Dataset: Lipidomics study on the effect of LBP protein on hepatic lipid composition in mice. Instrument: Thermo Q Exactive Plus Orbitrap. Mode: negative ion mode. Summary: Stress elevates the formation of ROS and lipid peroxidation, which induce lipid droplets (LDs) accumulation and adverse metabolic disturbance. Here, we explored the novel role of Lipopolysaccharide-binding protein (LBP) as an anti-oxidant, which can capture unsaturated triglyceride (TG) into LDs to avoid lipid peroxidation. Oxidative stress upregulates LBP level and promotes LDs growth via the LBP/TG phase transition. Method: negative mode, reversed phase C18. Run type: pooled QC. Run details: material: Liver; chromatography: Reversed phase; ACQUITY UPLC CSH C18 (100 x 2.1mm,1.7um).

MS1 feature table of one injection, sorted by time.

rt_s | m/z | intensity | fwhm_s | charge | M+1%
802 | 694.5903 | 1.2e5 | 7 | - | -
803 | 682.5947 | 8.3e5 | 7 | 1 | 43
803 | 978.6429 | 3.9e5 | 7 | 1 | 59
803 | 672.5677 | 2.6e5 | 7 | 1 | 51
803 | 914.6815 | 1.8e5 | 8 | - | -
803 | 956.6002 | 1.6e5 | 6 | - | -
803 | 699.5861 | 1.3e5 | 11 | - | -
803 | 301.5411 | 9.6e4 | 8 | - | -
805 | 864.6645 | 3.8e5 | 6 | 1 | 38
805 | 666.6007 | 3.5e5 | 13 | - | -
805 | 764.5008 | 3.4e5 | 8 | 1 | 39
805 | 862.6494 | 3.3e5 | 7 | 1 | 49
805 | 942.6813 | 3.1e5 | 7 | 1 | 51
805 | 915.6747 | 2.9e5 | 10 | 1 | 55
805 | 748.5069 | 2.5e5 | 13 | - | -
805 | 796.6611 | 1.6e5 | 7 | - | -
805 | 722.4918 | 1.5e5 | 6 | 1 | 42
805 | 900.6261 | 1.3e5 | 6 | - | -
805 | 641.5891 | 1.0e5 | 6 | - | -
805 | 1026.7482 | 9.4e4 | 6 | 1 | 73
806 | 847.6865 | 8.8e5 | 7 | 1 | 53
806 | 714.6214 | 2.2e5 | 7 | 1 | 37
806 | 732.5868 | 1.6e5 | 5 | - | -
806 | 983.6625 | 1.1e5 | 5 | - | -
807 | 885.7015 | 5.2e5 | 8 | 1 | 57
807 | 746.5878 | 4.1e5 | 7 | - | -
807 | 953.6890 | 1.5e5 | 5 | - | -
807 | 691.5766 | 1.2e5 | 5 | - | -
807 | 811.5294 | 9.2e4 | 5 | - | -
809 | 1086.7229 | 5.7e5 | 6 | 1 | 55
809 | 758.6030 | 3.9e5 | 11 | 1 | 48
809 | 794.5410 | 2.5e5 | 6 | - | -
809 | 214.9982 | 1.4e5 | 47 | - | -
809 | 750.5840 | 1.1e5 | 10 | - | -
809 | 717.6103 | 8.4e4 | 5 | - | -
810 | 938.6809 | 6.6e5 | 7 | 1 | 48
810 | 293.1737 | 6.0e5 | 13 | - | -
810 | 685.5393 | 1.8e5 | 7 | - | -
810 | 872.6323 | 1.5e5 | 14 | 1 | 44
810 | 1142.5946 | 1.3e5 | 19 | - | -
811 | 859.7638 | 5.4e5 | 7 | - | -
811 | 997.6680 | 5.1e5 | 12 | - | -
811 | 1057.6309 | 3.0e5 | 12 | - | -
811 | 808.6177 | 2.1e5 | 7 | - | -
811 | 891.7136 | 1.5e5 | 6 | - | -
811 | 1009.5805 | 1.2e5 | 14 | 1 | 59
813 | 214.9213 | 1.0e6 | 8 | 2 | 16
813 | 799.6609 | 9.6e5 | 7 | 1 | 55
813 | 1005.6154 | 7.1e5 | 10 | 1 | 62
813 | 989.6430 | 5.9e5 | 10 | 1 | 57
813 | 215.1722 | 5.3e5 | 8 | - | -
813 | 1742.3608 | 4.9e5 | 7 | 1 | 110
813 | 214.9280 | 4.4e5 | 8 | 2 | 18
813 | 876.6766 | 4.0e5 | 10 | 1 | 53
813 | 943.6478 | 3.2e5 | 10 | 1 | 81
813 | 1073.6014 | 3.0e5 | 11 | 1 | 74
813 | 1004.6090 | 3.0e5 | 8 | - | -
813 | 973.6646 | 2.8e5 | 10 | 1 | 78
813 | 215.1788 | 2.6e5 | 7 | - | -
813 | 737.5715 | 1.1e5 | 7 | - | -
813 | 1664.3408 | 1.0e5 | 6 | 1 | 71
813 | 231.9184 | 9.8e4 | 8 | - | -
813 | 232.9298 | 9.0e4 | 24 | - | -
814 | 941.5934 | 4.7e5 | 10 | 1 | 58
814 | 1046.6199 | 1.3e5 | 10 | 1 | 83
814 | 1041.6545 | 1.2e5 | 15 | 1 | 66
814 | 294.1771 | 1.1e5 | 13 | - | -
814 | 691.5332 | 9.3e4 | 18 | - | -
814 | 805.6182 | 9.0e4 | 17 | - | -
814 | 765.6190 | 8.1e4 | 8 | - | -
816 | 917.6449 | 6.4e5 | 12 | 1 | 58
816 | 728.6375 | 3.7e5 | 7 | 1 | 44
816 | 224.8016 | 3.6e5 | 21 | - | -
816 | 711.5554 | 3.2e5 | 8 | 1 | 45
816 | 1058.6351 | 2.1e5 | 11 | - | -
816 | 1141.5916 | 2.1e5 | 12 | - | -
816 | 1072.5983 | 1.6e5 | 10 | - | -
816 | 1011.6357 | 1.5e5 | 11 | 1 | 98
816 | 1001.6142 | 1.4e5 | 12 | 1 | 52
816 | 204.9385 | 1.1e5 | 35 | - | -
816 | 945.6596 | 1.1e5 | 10 | - | -
816 | 361.1611 | 9.5e4 | 14 | - | -
816 | 979.6293 | 9.2e4 | 8 | - | -
817 | 1063.6481 | 1.0e6 | 12 | 1 | 61
817 | 698.6266 | 4.9e5 | 7 | 1 | 49
817 | 985.6332 | 3.9e5 | 14 | 1 | 58
817 | 1131.6335 | 3.7e5 | 7 | 1 | 59
817 | 1053.6198 | 2.1e5 | 7 | 1 | 44
817 | 1125.6179 | 2.0e5 | 21 | 1 | 56
817 | 1199.6226 | 1.9e5 | 8 | 1 | 64
817 | 1193.6020 | 1.2e5 | 12 | 1 | 60
817 | 457.3142 | 1.2e5 | 150 | - | -
817 | 1209.5783 | 1.1e5 | 5 | - | -
817 | 1121.6042 | 1.1e5 | 5 | - | -
817 | 1079.6225 | 1.1e5 | 12 | 1 | 86
817 | 998.6693 | 9.5e4 | 12 | - | -
818 | 872.6782 | 7.7e5 | 7 | 1 | 51
818 | 780.5337 | 2.1e5 | 7 | - | -
818 | 862.6497 | 1.4e5 | 5 | - | -
818 | 1267.6077 | 8.9e4 | 8 | - | -
820 | 800.6138 | 6.0e5 | 12 | 1 | 51
821 | 276.7972 | 1.3e5 | 6 | - | -
823 | 914.6816 | 6.8e5 | 8 | 1 | 66
823 | 654.6008 | 3.5e5 | 6 | - | -
823 | 826.6284 | 2.4e5 | 8 | 1 | 50
823 | 982.6689 | 1.9e5 | 6 | - | -
823 | 784.6168 | 1.1e5 | 6 | - | -
823 | 894.6155 | 9.0e4 | 7 | - | -
823 | 671.5869 | 8.6e4 | 7 | - | -
823 | 439.8853 | 8.2e4 | 8 | - | -
824 | 857.6877 | 6.2e5 | 7 | - | -
824 | 1396.3393 | 5.1e5 | 6 | 1 | 96
824 | 223.0264 | 4.5e5 | 6 | - | -
824 | 774.5925 | 2.0e5 | 6 | - | -
824 | 556.8780 | 8.5e4 | 7 | - | -
825 | 728.5334 | 4.7e5 | 7 | 1 | 42
825 | 781.5045 | 2.7e5 | 6 | - | -
825 | 722.6268 | 1.8e5 | 7 | - | -
827 | 791.5323 | 7.6e5 | 7 | 1 | 47
827 | 736.6403 | 5.3e5 | 7 | 1 | 46
827 | 1340.2327 | 5.2e5 | 5 | - | -
827 | 731.6243 | 5.1e5 | 7 | 1 | 44
827 | 806.5906 | 5.1e5 | 7 | 1 | 65
827 | 1330.2019 | 4.8e5 | 7 | - | -
827 | 462.8753 | 3.7e5 | 12 | - | -
827 | 744.5775 | 3.4e5 | 5 | - | -
827 | 912.7642 | 3.2e5 | 7 | 1 | 81
827 | 734.6258 | 2.7e5 | 7 | - | -
827 | 771.6341 | 2.5e5 | 8 | - | -
827 | 727.5392 | 2.3e5 | 7 | - | -
827 | 786.6239 | 2.2e5 | 7 | - | -
827 | 927.5070 | 1.6e5 | 6 | - | -
827 | 458.8771 | 1.3e5 | 6 | - | -
827 | 720.6107 | 1.3e5 | 11 | - | -
827 | 247.8078 | 1.3e5 | 18 | - | -
827 | 572.8502 | 1.3e5 | 7 | - | -
827 | 566.8335 | 1.2e5 | 8 | - | -
827 | 395.8911 | 9.3e4 | 12 | - | -
828 | 520.9065 | 6.8e5 | 24 | - | -
828 | 780.5324 | 4.4e5 | 8 | - | -
828 | 254.9149 | 3.4e5 | 15 | - | -
828 | 530.8619 | 2.6e5 | 24 | - | -
828 | 390.8893 | 2.6e5 | 9 | - | -
828 | 598.8505 | 2.4e5 | 14 | - | -
828 | 230.0267 | 1.7e5 | 95 | - | -
828 | 201.0748 | 1.5e5 | 19 | - | -
828 | 207.0645 | 8.9e4 | 144 | - | -
828 | 215.1633 | 8.9e4 | 11 | - | -
829 | 452.9198 | 9.3e5 | 88 | - | -
829 | 688.5980 | 6.1e5 | 7 | 1 | 44
829 | 850.6266 | 4.4e5 | 5 | - | -
829 | 656.8821 | 2.7e5 | 15 | - | -
829 | 322.9019 | 2.5e5 | 20 | - | -
829 | 301.5474 | 2.3e5 | 8 | - | -
829 | 524.8452 | 1.8e5 | 16 | - | -
829 | 650.8649 | 1.4e5 | 23 | - | -
831 | 301.5407 | 4.2e5 | 12 | - | -
831 | 833.5026 | 3.1e5 | 5 | - | -
831 | 582.8776 | 2.5e5 | 24 | - | -
831 | 203.0584 | 1.8e5 | 63 | - | -
831 | 754.6513 | 1.2e5 | 8 | - | -
831 | 388.8714 | 1.2e5 | 57 | - | -
831 | 239.1270 | 1.1e5 | 15 | - | -
831 | 219.0855 | 1.1e5 | 22 | - | -
831 | 316.8849 | 8.7e4 | 22 | - | -
831 | 734.8246 | 8.4e4 | 20 | - | -
832 | 679.5768 | 7.7e5 | 8 | 1 | 45
832 | 941.6917 | 6.5e5 | 7 | 1 | 57
832 | 765.5166 | 6.4e5 | 8 | - | -
832 | 705.6101 | 4.9e5 | 7 | 1 | 58
832 | 1278.1727 | 4.8e5 | 5 | 1 | 98
832 | 780.5761 | 4.7e5 | 8 | 1 | 56
832 | 886.7489 | 3.6e5 | 7 | 1 | 54
832 | 708.6096 | 3.5e5 | 7 | - | -
832 | 703.5217 | 3.1e5 | 7 | - | -
832 | 718.5614 | 3.0e5 | 7 | - | -
832 | 610.5571 | 1.9e5 | 7 | - | -
832 | 578.8659 | 1.6e5 | 19 | - | -
832 | 914.7754 | 1.6e5 | 11 | - | -
832 | 724.8682 | 1.5e5 | 20 | - | -
832 | 456.8583 | 1.4e5 | 82 | - | -
832 | 834.5223 | 1.2e5 | 44 | - | -
832 | 317.9494 | 1.1e5 | 19 | - | -
832 | 225.1113 | 1.1e5 | 20 | - | -
832 | 267.1947 | 1.0e5 | 20 | - | -
833 | 700.5211 | 4.0e5 | 7 | - | -
833 | 1009.6764 | 2.4e5 | 8 | - | -
833 | 1060.6453 | 2.3e5 | 8 | - | -
833 | 755.4874 | 2.2e5 | 9 | - | -
833 | 288.9343 | 9.0e4 | 22 | - | -
833 | 241.1063 | 8.5e4 | 25 | - | -
833 | 723.6257 | 8.1e4 | 11 | - | -
835 | 914.6422 | 3.5e5 | 7 | - | -
835 | 696.6118 | 3.4e5 | 5 | 1 | 52
835 | 810.6760 | 2.5e5 | 5 | - | -
835 | 471.3296 | 2.0e5 | 100 | - | -
835 | 214.1709 | 1.9e5 | 5 | - | -
835 | 1028.7639 | 1.8e5 | 5 | - | -
835 | 640.8364 | 9.1e4 | 22 | - | -
836 | 929.6890 | 3.6e5 | 7 | 1 | 55
